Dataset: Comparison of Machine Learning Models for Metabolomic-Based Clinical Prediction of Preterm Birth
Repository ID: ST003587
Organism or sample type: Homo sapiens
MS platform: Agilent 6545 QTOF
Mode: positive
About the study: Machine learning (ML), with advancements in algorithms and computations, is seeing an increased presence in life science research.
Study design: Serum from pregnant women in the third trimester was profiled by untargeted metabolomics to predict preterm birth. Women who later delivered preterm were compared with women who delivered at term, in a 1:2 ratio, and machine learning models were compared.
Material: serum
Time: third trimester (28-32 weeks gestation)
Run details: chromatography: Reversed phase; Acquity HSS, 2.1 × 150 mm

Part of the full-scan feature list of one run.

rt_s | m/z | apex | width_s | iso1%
218 | 122.546 | 8.1e2 | 3 | -
218 | 125.535 | 7.2e2 | 3 | -
218 | 106.041 | 6.0e2 | 4 | -
218 | 133.065 | 8.2e2 | 3 | -
218 | 96.080 | 8.2e2 | 4 | -
219 | 102.091 | 3.8e3 | 4 | -
219 | 117.549 | 2.6e3 | 4 | -
219 | 413.214 | 1.6e3 | 6 | 20
219 | 311.126 | 7.5e2 | 3 | -
219 | 76.523 | 7.5e2 | 3 | -
219 | 153.578 | 7.3e2 | 3 | -
219 | 171.099 | 1.2e3 | 4 | -
219 | 234.110 | 9.4e2 | 3 | -
219 | 185.104 | 8.1e2 | 5 | -
219 | 107.966 | 6.3e2 | 15 | -
219 | 256.153 | 6.2e2 | 4 | -
220 | 255.170 | 2.6e3 | 3 | -
220 | 184.097 | 1.5e3 | 3 | -
220 | 158.096 | 1.5e3 | 6 | -
221 | 223.142 | 1.2e3 | 3 | -
221 | 344.156 | 1.1e3 | 3 | -
221 | 195.099 | 3.7e3 | 7 | 8
221 | 255.086 | 5.6e2 | 5 | -
221 | 259.114 | 3.0e3 | 3 | 12
221 | 213.109 | 2.5e3 | 6 | -
221 | 265.154 | 8.7e2 | 4 | -
221 | 238.104 | 7.0e2 | 4 | -
221 | 177.051 | 6.9e2 | 11 | -
221 | 90.976 | 5.8e2 | 9 | -
222 | 287.160 | 2.1e3 | 5 | 40
222 | 142.054 | 1.4e3 | 2 | -
222 | 136.046 | 1.1e3 | 4 | -
222 | 209.137 | 1.1e3 | 3 | -
222 | 161.064 | 6.4e2 | 3 | -
222 | 167.078 | 5.6e2 | 3 | -
222 | 131.049 | 3.2e3 | 3 | -
222 | 217.098 | 2.4e3 | 4 | 15
222 | 81.017 | 2.3e3 | 3 | -
222 | 102.032 | 1.5e3 | 3 | -
222 | 130.030 | 1.3e3 | 4 | -
222 | 110.536 | 1.3e3 | 3 | -
222 | 180.578 | 1.2e3 | 2 | -
222 | 160.064 | 1.1e3 | 2 | -
222 | 127.041 | 6.8e2 | 3 | -
222 | 206.088 | 6.7e2 | 3 | -
222 | 230.106 | 6.6e2 | 2 | -
222 | 99.081 | 6.1e2 | 4 | -
222 | 225.043 | 3.4e3 | 3 | -
222 | 122.044 | 3.3e3 | 4 | -
222 | 163.073 | 3.2e3 | 4 | 10
222 | 207.063 | 1.6e3 | 7 | -
222 | 242.032 | 5.3e2 | 3 | -
223 | 169.086 | 1.6e3 | 7 | -
223 | 151.079 | 8.8e2 | 4 | -
223 | 240.120 | 6.0e2 | 5 | -
223 | 297.130 | 5.7e2 | 5 | -
223 | 142.544 | 5.2e2 | 6 | -
223 | 200.090 | 8.2e2 | 4 | -
224 | 273.129 | 5.6e2 | 8 | -
224 | 129.102 | 1.5e3 | 4 | -
224 | 252.133 | 1.4e3 | 3 | -
224 | 399.125 | 6.4e2 | 4 | -
224 | 159.112 | 1.3e3 | 4 | -
224 | 352.221 | 6.0e2 | 3 | -
224 | 184.058 | 5.5e2 | 4 | -
225 | 245.099 | 3.3e3 | 4 | 11
225 | 142.976 | 9.8e2 | 71 | -
225 | 190.049 | 5.4e2 | 6 | -
225 | 180.099 | 2.9e3 | 4 | -
225 | 319.134 | 1.7e3 | 4 | -
225 | 233.126 | 4.0e3 | 3 | 14
225 | 330.177 | 2.1e3 | 3 | 17
225 | 653.361 | 1.9e3 | 5 | 38
225 | 140.107 | 1.7e3 | 4 | -
226 | 343.030 | 1.9e3 | 3 | -
226 | 239.138 | 6.9e2 | 6 | -
226 | 155.107 | 6.1e2 | 4 | -
226 | 190.084 | 2.6e3 | 3 | -
226 | 254.135 | 1.3e3 | 4 | -
226 | 226.112 | 1.1e3 | 13 | -
226 | 138.054 | 9.4e2 | 3 | -
226 | 446.225 | 7.1e2 | 5 | -
226 | 249.070 | 1.6e3 | 4 | -
226 | 133.538 | 1.3e3 | 7 | -
226 | 243.054 | 8.4e2 | 4 | -
226 | 151.075 | 7.4e2 | 4 | -
226 | 359.166 | 7.1e2 | 4 | -
227 | 543.277 | 1.3e3 | 8 | 27
227 | 556.309 | 1.1e3 | 9 | -
227 | 187.096 | 9.7e2 | 8 | -
227 | 388.182 | 6.5e2 | 5 | -
227 | 105.070 | 5.4e2 | 7 | -
227 | 283.165 | 5.2e2 | 4 | -
227 | 501.266 | 8.4e2 | 18 | -
227 | 171.112 | 3.6e3 | 3 | 10
227 | 144.102 | 2.3e3 | 4 | -
227 | 448.240 | 1.5e3 | 7 | 22
227 | 617.313 | 9.0e2 | 5 | -
227 | 432.209 | 6.6e2 | 3 | -
227 | 156.102 | 5.3e2 | 4 | -
228 | 178.083 | 3.5e3 | 3 | -
228 | 125.107 | 1.4e3 | 4 | -
228 | 344.156 | 5.7e2 | 4 | -
228 | 546.295 | 1.6e3 | 6 | -
228 | 295.128 | 1.4e3 | 3 | -
228 | 410.226 | 5.7e2 | 4 | -
228 | 229.104 | 3.5e3 | 4 | 9
228 | 271.114 | 2.4e3 | 5 | -
228 | 102.091 | 1.6e3 | 4 | -
228 | 139.075 | 7.2e2 | 4 | -
228 | 111.080 | 5.6e2 | 8 | -
228 | 248.127 | 5.5e2 | 3 | -
229 | 243.083 | 1.8e3 | 6 | -
229 | 453.244 | 3.4e3 | 3 | 53
229 | 483.256 | 2.8e3 | 16 | -
229 | 247.143 | 7.4e2 | 3 | -
229 | 245.135 | 6.1e2 | 6 | -
230 | 361.172 | 6.9e2 | 3 | -
230 | 97.065 | 6.0e2 | 8 | -
230 | 291.131 | 5.4e2 | 5 | -
230 | 272.126 | 5.3e2 | 15 | -
230 | 225.073 | 2.7e3 | 14 | -
230 | 505.300 | 1.5e3 | 13 | -
230 | 294.132 | 1.1e3 | 5 | -
231 | 285.129 | 1.4e3 | 7 | -
231 | 484.259 | 7.4e2 | 6 | -
231 | 185.114 | 3.0e3 | 3 | 9
231 | 215.089 | 2.0e3 | 3 | -
231 | 521.295 | 7.2e2 | 10 | -
232 | 193.047 | 2.7e3 | 5 | -
232 | 307.127 | 9.5e2 | 9 | -
232 | 171.065 | 9.1e2 | 5 | -
232 | 202.180 | 8.6e2 | 3 | -
232 | 524.282 | 7.2e2 | 4 | -
232 | 196.095 | 1.0e3 | 4 | -
232 | 138.091 | 9.2e2 | 4 | -
232 | 257.135 | 5.2e2 | 10 | -
233 | 308.109 | 6.9e2 | 3 | -
233 | 123.092 | 6.0e2 | 23 | -
233 | 330.177 | 1.5e3 | 4 | 22
234 | 233.126 | 2.4e3 | 3 | -
234 | 208.094 | 1.1e3 | 4 | -
234 | 179.127 | 1.4e3 | 3 | -
234 | 529.292 | 1.4e3 | 17 | 21
234 | 359.166 | 7.6e2 | 5 | -
234 | 240.158 | 5.8e2 | 3 | -
234 | 243.119 | 2.4e3 | 7 | -
234 | 88.039 | 1.3e3 | 3 | -
234 | 191.029 | 1.2e3 | 3 | -
235 | 144.102 | 3.5e3 | 4 | -
235 | 122.096 | 3.4e3 | 5 | -
235 | 125.059 | 3.1e3 | 3 | -
235 | 125.107 | 1.8e3 | 3 | -
235 | 437.224 | 5.9e2 | 4 | -
235 | 289.124 | 2.9e3 | 4 | -
235 | 225.159 | 1.9e3 | 4 | 15
235 | 195.063 | 1.6e3 | 8 | -
235 | 147.040 | 1.4e3 | 3 | -
235 | 445.229 | 7.1e2 | 5 | -
235 | 247.078 | 5.6e2 | 4 | -
235 | 241.068 | 7.0e2 | 4 | -
235 | 101.059 | 5.6e2 | 7 | -
236 | 239.125 | 3.8e3 | 3 | 14
236 | 478.250 | 1.4e3 | 7 | 28
236 | 194.117 | 1.3e3 | 4 | -
236 | 176.068 | 1.2e3 | 3 | -
236 | 667.376 | 9.5e2 | 13 | -
236 | 182.115 | 4.1e3 | 3 | -
236 | 192.063 | 3.1e3 | 4 | -
236 | 303.130 | 1.6e3 | 4 | -
236 | 101.021 | 9.6e2 | 3 | -
236 | 344.226 | 7.8e2 | 4 | -
236 | 124.075 | 6.8e2 | 4 | -
236 | 265.154 | 6.6e2 | 3 | -
236 | 125.541 | 5.7e2 | 6 | -
236 | 163.038 | 1.5e3 | 4 | -
236 | 170.081 | 1.1e3 | 3 | -
236 | 203.029 | 5.7e2 | 4 | -
236 | 413.215 | 5.4e2 | 4 | -
237 | 404.214 | 3.6e3 | 7 | 21
237 | 345.177 | 1.4e3 | 3 | -
237 | 257.098 | 1.2e3 | 9 | -
237 | 263.074 | 1.0e3 | 4 | -
237 | 255.169 | 9.8e2 | 3 | -
237 | 557.293 | 6.8e2 | 18 | -
237 | 303.190 | 3.3e3 | 3 | 15
237 | 211.057 | 1.1e3 | 4 | -
237 | 183.101 | 2.7e3 | 7 | 14
237 | 499.251 | 1.2e3 | 4 | -
238 | 589.319 | 3.0e3 | 11 | 29
238 | 189.013 | 1.1e3 | 4 | -
238 | 147.030 | 1.1e3 | 47 | -
238 | 183.063 | 1.0e3 | 4 | -
238 | 188.069 | 8.9e2 | 5 | -
238 | 218.138 | 5.6e2 | 5 | -
238 | 176.037 | 5.3e2 | 8 | -
238 | 654.345 | 1.8e3 | 7 | 33
238 | 548.292 | 6.5e2 | 6 | -
239 | 559.308 | 2.2e3 | 8 | -
239 | 764.430 | 2.1e3 | 5 | -
239 | 151.073 | 1.4e3 | 4 | -
239 | 360.189 | 5.4e2 | 16 | -
239 | 444.245 | 5.8e2 | 17 | -
239 | 179.067 | 4.0e3 | 4 | -
239 | 388.219 | 2.0e3 | 3 | 25
239 | 97.065 | 8.5e2 | 9 | -
239 | 210.043 | 8.4e2 | 8 | -
239 | 839.450 | 7.4e2 | 7 | 52
239 | 427.229 | 5.7e2 | 5 | -
240 | 199.057 | 1.6e3 | 4 | -
240 | 215.023 | 8.9e2 | 8 | -
240 | 305.147 | 8.6e2 | 4 | -
240 | 226.106 | 6.4e2 | 8 | -
240 | 158.118 | 6.0e2 | 7 | -
240 | 181.103 | 5.4e2 | 8 | -
240 | 285.155 | 5.3e2 | 4 | -
240 | 612.334 | 8.3e2 | 20 | -
240 | 386.203 | 1.5e3 | 13 | 25
240 | 363.161 | 1.2e3 | 3 | -
240 | 223.152 | 5.3e2 | 5 | -
241 | 239.088 | 2.0e3 | 4 | -
241 | 255.119 | 1.4e3 | 14 | -
241 | 728.382 | 9.0e2 | 11 | 48
241 | 290.158 | 7.9e2 | 4 | -
241 | 198.110 | 7.3e2 | 6 | -
241 | 265.104 | 5.7e2 | 8 | -
241 | 700.387 | 2.1e3 | 21 | 33
241 | 154.122 | 7.1e2 | 4 | -
241 | 301.151 | 5.5e2 | 15 | -
241 | 196.058 | 2.3e3 | 3 | -
242 | 275.145 | 3.6e3 | 3 | 11
242 | 189.050 | 1.3e3 | 3 | -
242 | 281.133 | 5.4e2 | 18 | -
242 | 317.155 | 5.4e2 | 8 | -
242 | 196.098 | 1.3e3 | 4 | -
242 | 213.072 | 9.8e2 | 4 | -
242 | 190.084 | 7.0e2 | 4 | -
242 | 192.100 | 5.5e2 | 17 | -
243 | 155.106 | 5.9e2 | 7 | -
243 | 100.075 | 1.5e3 | 8 | -
243 | 524.282 | 1.4e3 | 8 | -
244 | 463.289 | 7.1e2 | 3 | -
244 | 293.185 | 1.2e3 | 3 | -
244 | 165.048 | 1.1e3 | 4 | -
244 | 95.086 | 7.2e2 | 14 | -
244 | 128.106 | 1.7e3 | 3 | -
244 | 308.688 | 6.9e2 | 11 | -
244 | 331.135 | 5.8e2 | 3 | -
245 | 211.057 | 9.2e2 | 3 | -
245 | 197.114 | 7.8e2 | 4 | -
245 | 366.237 | 3.0e3 | 3 | 21
245 | 414.198 | 9.8e2 | 3 | 29
245 | 275.079 | 9.2e2 | 5 | -
245 | 115.040 | 6.9e2 | 5 | -
245 | 594.324 | 2.1e3 | 15 | 32
245 | 297.129 | 7.3e2 | 8 | -
245 | 235.069 | 6.6e2 | 5 | -
246 | 211.143 | 8.0e2 | 4 | -
246 | 205.044 | 6.3e2 | 3 | -
246 | 255.083 | 1.4e3 | 5 | -
246 | 616.368 | 1.1e3 | 12 | -
246 | 449.243 | 6.2e2 | 12 | -
246 | 289.125 | 3.6e3 | 3 | 12
246 | 215.089 | 1.5e3 | 5 | -
246 | 177.050 | 6.9e2 | 4 | -
246 | 224.126 | 5.7e2 | 6 | -
247 | 227.125 | 5.5e2 | 7 | -
247 | 441.245 | 1.6e3 | 5 | 34
247 | 289.151 | 9.1e2 | 20 | -
247 | 339.188 | 6.4e2 | 4 | -
247 | 126.091 | 5.7e2 | 3 | -
247 | 632.363 | 5.6e2 | 5 | -
247 | 153.090 | 5.6e2 | 7 | -
247 | 202.084 | 1.7e3 | 3 | -
247 | 243.083 | 9.3e2 | 4 | -
248 | 251.124 | 2.2e3 | 3 | 14
248 | 186.068 | 1.1e3 | 2 | -
248 | 95.049 | 8.1e2 | 3 | -
248 | 335.658 | 5.4e2 | 5 | -
248 | 163.073 | 3.2e3 | 3 | -
248 | 203.138 | 1.9e3 | 3 | -
248 | 141.091 | 7.8e2 | 4 | -
248 | 472.241 | 6.9e2 | 7 | -
248 | 177.100 | 6.0e2 | 3 | -
248 | 307.161 | 5.3e2 | 8 | -
248 | 542.300 | 1.6e3 | 23 | -
248 | 205.084 | 9.6e2 | 4 | -
248 | 398.203 | 6.0e2 | 10 | -
249 | 201.109 | 9.5e2 | 4 | -
249 | 265.118 | 4.1e3 | 4 | 13
249 | 221.128 | 2.2e3 | 3 | -
249 | 185.078 | 1.8e3 | 10 | -
249 | 263.138 | 6.4e2 | 4 | -
250 | 213.073 | 2.6e3 | 3 | -
250 | 152.036 | 8.1e2 | 3 | -
250 | 202.596 | 6.5e2 | 3 | -
250 | 263.052 | 1.9e3 | 3 | -
250 | 753.448 | 1.0e3 | 3 | 43
250 | 253.154 | 7.2e2 | 4 | -
250 | 105.033 | 2.0e3 | 4 | -
250 | 202.047 | 9.5e2 | 3 | -
251 | 160.133 | 2.4e3 | 3 | -
251 | 180.065 | 1.3e3 | 4 | -
251 | 207.099 | 1.1e3 | 8 | -
251 | 333.149 | 1.9e3 | 4 | -
251 | 114.128 | 9.6e2 | 3 | -
251 | 218.063 | 7.2e2 | 4 | -
252 | 197.115 | 1.4e3 | 5 | -
252 | 291.167 | 1.1e3 | 6 | -
252 | 539.269 | 9.9e2 | 3 | -
252 | 227.149 | 9.8e2 | 3 | -
252 | 345.177 | 8.9e2 | 6 | -
252 | 509.272 | 9.0e2 | 18 | -
253 | 193.143 | 1.5e3 | 6 | -
253 | 269.135 | 1.8e3 | 4 | -
253 | 627.353 | 9.3e2 | 20 | -
253 | 407.187 | 8.5e2 | 3 | -
253 | 811.455 | 2.8e3 | 10 | 42
253 | 235.093 | 1.3e3 | 8 | -
253 | 123.080 | 9.8e2 | 6 | -
253 | 498.275 | 6.2e2 | 27 | -
253 | 148.562 | 5.4e2 | 4 | -
253 | 364.723 | 5.3e2 | 13 | -
254 | 222.148 | 1.1e3 | 3 | -
254 | 671.379 | 9.0e2 | 12 | -
254 | 362.240 | 8.7e2 | 4 | -
254 | 252.123 | 5.4e2 | 4 | -
254 | 287.144 | 9.8e2 | 5 | -
254 | 513.302 | 7.8e2 | 3 | -
254 | 610.320 | 7.3e2 | 6 | -
254 | 294.085 | 7.3e2 | 6 | -
254 | 278.098 | 6.8e2 | 7 | -
254 | 129.091 | 6.2e2 | 3 | -
254 | 603.789 | 2.0e3 | 3 | 62
254 | 217.097 | 1.4e3 | 3 | -
254 | 176.068 | 1.0e3 | 3 | -
254 | 778.445 | 7.0e2 | 13 | -
254 | 116.106 | 6.2e2 | 5 | -
255 | 116.049 | 3.7e3 | 6 | -
255 | 670.376 | 2.5e3 | 11 | -
255 | 166.085 | 7.1e2 | 5 | -
255 | 510.757 | 1.7e3 | 3 | 57
255 | 175.073 | 1.1e3 | 4 | -
255 | 237.157 | 7.6e2 | 4 | -
255 | 504.777 | 7.1e2 | 8 | -
255 | 253.141 | 7.1e2 | 3 | -
255 | 727.436 | 7.1e2 | 11 | 43
255 | 714.402 | 6.1e2 | 16 | -
255 | 659.360 | 5.5e2 | 6 | -
255 | 626.350 | 3.1e3 | 17 | -
255 | 361.151 | 2.4e3 | 5 | 16
255 | 635.350 | 1.6e3 | 7 | 42
255 | 876.486 | 8.7e2 | 15 | -
255 | 675.816 | 5.5e2 | 3 | 90
256 | 751.427 | 2.5e3 | 10 | -
256 | 207.062 | 9.6e2 | 14 | -
256 | 269.098 | 8.0e2 | 4 | -
256 | 632.301 | 5.5e2 | 4 | 80
256 | 705.392 | 1.9e3 | 10 | -
256 | 177.051 | 1.8e3 | 4 | -
256 | 765.416 | 1.3e3 | 13 | 42
256 | 364.221 | 1.1e3 | 13 | -
256 | 723.403 | 9.2e2 | 10 | 44
256 | 555.312 | 6.5e2 | 20 | 48
256 | 950.518 | 6.4e2 | 11 | -
256 | 987.562 | 5.5e2 | 34 | -
256 | 230.107 | 8.1e2 | 6 | -
256 | 179.154 | 6.3e2 | 4 | -
256 | 372.219 | 6.2e2 | 8 | -
256 | 162.127 | 5.3e2 | 4 | -
257 | 208.094 | 2.0e3 | 3 | -
257 | 668.362 | 9.3e2 | 8 | -
257 | 152.070 | 6.0e2 | 3 | -
257 | 169.085 | 1.3e3 | 5 | -
257 | 273.130 | 1.0e3 | 3 | -
257 | 782.447 | 8.2e2 | 21 | -
257 | 779.432 | 6.3e2 | 23 | -
257 | 654.368 | 5.9e2 | 17 | -
257 | 889.513 | 5.9e2 | 8 | -
257 | 210.043 | 1.2e3 | 6 | -
257 | 215.022 | 1.1e3 | 8 | -
257 | 923.526 | 9.5e2 | 11 | -
257 | 194.115 | 7.9e2 | 5 | -
257 | 261.064 | 6.5e2 | 8 | -
257 | 319.166 | 5.9e2 | 3 | -
258 | 737.418 | 2.4e3 | 22 | 42
258 | 135.080 | 6.9e2 | 3 | -
258 | 234.110 | 2.6e3 | 3 | 12
258 | 552.314 | 1.7e3 | 4 | -
258 | 706.395 | 6.8e2 | 12 | -
258 | 254.174 | 5.9e2 | 4 | -
258 | 267.120 | 2.2e3 | 5 | 13
258 | 271.114 | 1.3e3 | 4 | -
258 | 158.118 | 5.8e2 | 4 | -
258 | 574.356 | 5.5e2 | 6 | -
259 | 781.444 | 2.1e3 | 12 | -
259 | 456.248 | 1.2e3 | 4 | 26
259 | 432.279 | 6.1e2 | 3 | -
259 | 450.742 | 5.8e2 | 11 | 70
259 | 313.152 | 5.3e2 | 4 | -
